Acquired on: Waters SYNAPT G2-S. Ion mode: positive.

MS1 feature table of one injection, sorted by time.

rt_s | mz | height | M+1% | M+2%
237 | 364.319 | 1.1e3 | - | -
237 | 332.540 | 1.1e3 | - | -
237 | 324.202 | 9.9e2 | - | -
238 | 715.147 | 2.6e3 | - | -
238 | 304.569 | 2.0e3 | - | -
238 | 650.395 | 1.4e3 | - | -
238 | 485.301 | 1.3e3 | - | -
238 | 332.491 | 1.1e3 | - | -
238 | 837.566 | 9.2e2 | - | -
239 | 669.307 | 2.0e3 | - | -
239 | 608.385 | 1.9e3 | - | -
239 | 637.392 | 1.8e3 | - | -
239 | 463.265 | 1.5e3 | - | -
239 | 228.269 | 1.3e3 | - | -
239 | 462.288 | 1.1e3 | - | -
239 | 193.156 | 1.1e3 | - | -
239 | 332.805 | 1.1e3 | - | -
240 | 506.309 | 2.1e3 | - | -
240 | 1097.250 | 1.9e3 | - | -
240 | 178.123 | 1.9e3 | - | -
240 | 584.357 | 1.9e3 | - | -
240 | 694.413 | 1.6e3 | - | -
240 | 304.489 | 1.6e3 | - | -
240 | 761.390 | 1.4e3 | - | -
240 | 331.208 | 1.4e3 | - | -
240 | 705.489 | 1.4e3 | - | -
240 | 693.331 | 1.4e3 | - | -
240 | 692.405 | 1.1e3 | - | -
240 | 505.208 | 1.1e3 | - | -
240 | 641.361 | 1.1e3 | - | -
240 | 1101.727 | 9.4e2 | - | -
241 | 454.212 | 1.5e3 | - | -
241 | 338.261 | 1.4e3 | - | -
241 | 304.760 | 1.4e3 | - | -
241 | 694.630 | 1.4e3 | - | -
241 | 332.732 | 1.2e3 | - | -
241 | 321.297 | 1.1e3 | - | -
241 | 304.585 | 1.0e3 | - | -
242 | 184.074 | 4.2e3 | - | -
242 | 304.453 | 2.4e3 | - | -
